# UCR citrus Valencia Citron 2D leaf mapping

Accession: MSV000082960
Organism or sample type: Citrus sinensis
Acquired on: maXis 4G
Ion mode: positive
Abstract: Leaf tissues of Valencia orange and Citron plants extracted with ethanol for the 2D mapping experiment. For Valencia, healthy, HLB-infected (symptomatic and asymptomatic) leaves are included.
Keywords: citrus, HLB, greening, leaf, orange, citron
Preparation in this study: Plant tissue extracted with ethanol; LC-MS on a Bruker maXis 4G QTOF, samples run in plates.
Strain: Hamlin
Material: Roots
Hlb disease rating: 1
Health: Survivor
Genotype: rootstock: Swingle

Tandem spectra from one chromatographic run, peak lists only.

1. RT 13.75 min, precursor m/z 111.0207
111.0209  19
109.0209  23
107.0136  8
106.0155  97
100.8920  11
99.0826  10
99.0044  7
98.0054  12
97.0108  100
89.0011  12
88.0038  27

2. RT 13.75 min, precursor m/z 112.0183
109.0140  13
108.0230  13
108.0143  10
107.0124  67
106.1345  7
106.0681  11
106.0144  97
105.9027  7
102.9413  9
101.0109  27
100.0107  8
99.0056  26
98.9872  13
98.0083  78
97.0590  8
97.0100  100
89.9992  13
89.0365  14
89.0019  16
88.0069  70
84.9488  6
79.9970  29

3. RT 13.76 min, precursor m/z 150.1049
150.1029  100
134.0781  9
124.0896  10
108.0440  7
107.9668  8
82.9448  6
80.9474  6

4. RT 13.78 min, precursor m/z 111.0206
109.0203  28
106.0146  100
101.0090  10
100.0098  10
98.0061  8
97.0096  95
96.9875  7
91.0078  13
89.0030  22
88.0066  28

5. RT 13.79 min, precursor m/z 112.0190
110.0169  11
109.0197  9
108.0114  9
107.0108  34
106.0119  27
101.0092  3
100.0129  10
99.9267  4
98.0060  20
97.0088  100
90.0013  6
89.0033  10
88.0056  27
78.9989  5

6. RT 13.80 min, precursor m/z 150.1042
150.1038  100
133.0737  5
132.1065  9
132.0763  13
123.0968  8
121.0749  7
109.0808  8
107.9661  10
82.9508  14
80.9472  19

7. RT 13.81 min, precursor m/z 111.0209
111.0199  16
109.0204  29
107.0115  8
106.0157  62
98.0062  15
97.0091  100
92.8989  6
88.0051  31

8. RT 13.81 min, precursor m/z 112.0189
110.0131  21
109.0214  25
107.0159  9
106.0149  59
100.0141  26
98.0051  22
97.9878  6
97.0096  100
89.9989  6
89.9209  9
89.0047  6
88.0026  24
86.0615  7
83.0637  11

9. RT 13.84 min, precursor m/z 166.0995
166.1011  100
156.9932  11
150.0649  8
148.0877  45
126.0686  9
125.0749  20
124.0876  79
83.0616  22
80.9489  20

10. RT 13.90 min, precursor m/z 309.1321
309.1301  100
307.1610  6
288.0126  11
261.9846  7
256.1190  5
251.0803  6
248.8576  10
245.7995  10
242.9854  11
242.9303  9
242.7634  5
226.9424  8
222.9779  8
184.8796  5
170.0793  10
170.0163  18
158.0959  6
141.0455  9
139.0103  11
138.9073  6
90.9778  44
80.9473  7

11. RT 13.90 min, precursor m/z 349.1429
349.1442  100
347.1826  5
347.1415  7
306.8983  6
286.9970  12
280.9872  6
260.8991  4
254.8962  13
240.1117  11
237.1105  7
223.9753  7
216.8915  5
212.0474  10
193.0837  6
175.0332  9
172.9125  9
132.9810  6
117.9641  5

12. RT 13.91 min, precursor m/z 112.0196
112.0181  7
109.0207  28
108.9632  6
107.0129  36
106.0157  60
100.0099  11
98.0081  38
97.0116  100
88.9999  7
88.0052  29
79.9968  11
78.9996  9

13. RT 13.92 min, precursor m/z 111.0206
111.0238  8
109.0243  21
107.0114  10
106.0159  62
98.0056  7
97.0098  100
88.0043  16
84.0807  7
81.9351  7

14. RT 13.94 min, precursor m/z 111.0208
111.0207  14
109.0204  11
109.0021  2
107.0140  5
106.0150  30
105.0141  2
104.1080  2
101.0120  5
100.0139  12
98.0076  6
97.0099  100
89.0024  4
88.0046  25

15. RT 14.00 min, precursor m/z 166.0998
166.0988  100
148.0860  28
147.0910  13
140.9760  7
138.1033  11
137.1056  8
126.1448  6
125.9614  8
125.0795  8
124.0865  54
123.0922  8
117.9604  10
93.0476  13
84.0509  7
82.9351  5
80.9510  12

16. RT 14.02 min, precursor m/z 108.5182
99.5142  100

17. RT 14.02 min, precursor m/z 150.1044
150.1050  100
132.0882  10
124.0857  8
109.0751  13
108.9034  7
108.0529  9
80.9512  13
80.9349  7

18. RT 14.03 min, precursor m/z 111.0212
111.0223  14
109.0194  20
107.0146  16
106.0152  35
100.9985  4
100.9493  4
98.0528  8
98.0077  27
97.0721  3
97.0124  100
96.9554  7
94.0601  6
92.0512  7
88.0053  15
82.0142  7
79.0025  9

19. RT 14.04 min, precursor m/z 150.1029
150.1051  100
133.1050  6
132.0844  8
118.9677  6
111.0843  8
110.0590  7
108.0590  10
80.9480  29

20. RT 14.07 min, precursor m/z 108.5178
97.0102  90
86.9999  100

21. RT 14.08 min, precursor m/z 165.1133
165.1114  100
155.9781  6
148.0896  7
137.1068  6
136.0900  8
125.0806  6
124.0895  10
123.0888  10
119.9728  7
107.0640  6
83.0619  15

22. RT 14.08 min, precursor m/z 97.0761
97.0769  100

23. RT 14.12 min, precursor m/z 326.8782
324.8826  9
308.7166  11
305.9746  11
297.1131  36
293.2398  7
287.8804  10
285.0807  12
284.9127  23
281.9114  21
280.9096  8
280.8815  8
279.9054  14
269.9307  8
261.8908  21
260.9099  7
256.8910  8
253.0855  7
252.8727  8
243.8871  9
239.0338  7
234.9031  7
233.8960  7
225.0936  8
220.8689  10
213.0396  7
191.9073  11
191.0399  9
188.0461  10
185.0447  9
183.0819  7
158.9662  80
137.0625  11
135.0118  8
122.9836  7
119.0878  7
90.9770  100

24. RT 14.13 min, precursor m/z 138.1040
138.1047  100
121.0775  6
117.0253  11
116.9698  6
115.9623  6
113.0366  7
98.0463  8
80.9455  7

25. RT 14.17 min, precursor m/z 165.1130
165.1096  100
148.0882  7
125.0804  10
125.0632  6
124.0957  11
124.0764  6
123.0958  8
122.0784  7
119.9739  7
119.0627  8
82.0665  7

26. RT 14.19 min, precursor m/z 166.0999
166.0994  100
150.0735  7
149.0773  9
148.0882  33
147.0950  8
138.1008  9
137.9535  12
126.0822  11
125.0720  13
124.1159  10
124.0870  34
84.0450  7

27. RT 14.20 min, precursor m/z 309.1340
309.1320  100
307.1672  17
284.9042  8
262.8893  9
242.8286  8
174.9342  10
158.9630  14
152.0094  14
145.0803  12
140.9048  12
107.9630  13
90.9693  14
82.9447  6
82.9309  6
80.9459  10

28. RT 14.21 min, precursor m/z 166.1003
166.1012  100
148.0854  13
126.8899  4
126.1064  8
125.0919  8
125.0731  13
124.0873  61
123.0839  28
110.0743  9
107.0780  11
96.9204  7
86.0593  14
83.0597  11

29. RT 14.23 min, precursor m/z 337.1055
337.1042  100
335.2927  5
335.2317  9
326.7508  5
325.1159  6
318.7475  6
310.0724  11
288.8747  5
272.0563  6
267.1394  5
237.2241  4
233.0412  7
223.0586  6
209.0814  4
198.9879  4
182.1541  8
158.9597  5
150.1171  4
132.9920  12
93.0712  5
82.9456  4

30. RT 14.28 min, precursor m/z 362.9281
361.2442  14
358.9794  7
339.8489  12
338.8483  6
335.1959  7
325.8007  4
306.9051  11
294.9387  10
270.8915  6
251.1213  9
226.9516  100
226.8776  15
186.8860  4
158.9646  83
134.9952  17
134.0402  8
113.0597  7
107.9564  10
90.9757  17
82.9440  11
80.9487  18

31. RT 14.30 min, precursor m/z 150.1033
150.1048  100
133.0766  19
110.0856  11
80.9487  21

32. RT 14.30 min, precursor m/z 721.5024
721.5035  22
703.4248  2
686.4410  12
685.4362  100
664.4560  3
663.4641  9
607.3940  2
551.3347  3
439.2022  3

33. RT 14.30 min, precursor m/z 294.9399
294.9440  13
293.1557  22
272.9817  11
270.9737  13
268.1618  10
254.2816  8
252.9679  8
248.1384  8
247.9677  16
235.2392  11
235.1364  13
234.1378  7
230.9933  18
226.9570  40
226.0531  9
190.1429  9
181.0587  9
176.9731  5
158.9642  64
115.9663  20
92.9812  10
90.9771  100

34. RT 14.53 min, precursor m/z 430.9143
429.1013  4
428.7235  6
428.2314  4
375.1279  3
374.8646  8
371.8203  9
367.9998  4
362.9244  12
362.8145  3
346.9899  4
300.8872  5
298.8673  10
296.8687  6
294.9425  8
294.7269  5
292.0659  7
280.3008  9
268.0436  4
265.2154  5
249.0706  7
243.9418  9
242.8483  6
228.1112  4
226.9520  100
226.2314  9
196.8665  6
192.9080  6
184.8954  6
166.0876  8
160.9689  5
159.9673  6
158.9647  48
150.9773  5
140.0683  7
133.0839  3
90.9754  31

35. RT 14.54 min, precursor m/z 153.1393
153.1369  100
135.0660  8
124.0870  6
113.0668  9
112.0637  6
111.0652  12
110.0741  18
94.0272  6
81.0431  10

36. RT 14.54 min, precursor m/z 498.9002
454.9689  8
430.9128  21
428.2634  5
427.9476  8
410.7918  5
405.7571  5
397.0601  7
394.2023  6
388.8622  5
384.7644  6
362.9804  6
362.9293  39
362.8691  5
349.8331  6
330.7890  6
317.1368  5
310.8486  7
300.8724  6
294.9409  24
291.8420  8
290.0555  7
274.8814  5
267.0284  9
263.8637  5
262.8687  5
252.8796  10
248.9844  6
226.9525  100
226.8786  5
218.9142  7
202.9055  10
184.8936  5
182.8941  6
158.9643  32
156.9535  6
90.9795  14

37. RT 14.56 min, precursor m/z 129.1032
129.1017  100
87.0917  19

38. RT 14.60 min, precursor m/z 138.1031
138.1024  100
96.0830  3

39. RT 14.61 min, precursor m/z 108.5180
108.5175  92
99.5117  100

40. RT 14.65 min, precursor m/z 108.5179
107.0167  13
106.0173  16
100.0195  8
98.0587  3
98.0131  100
97.0100  34
96.0079  19
88.0258  9
87.0034  30
76.9312  4
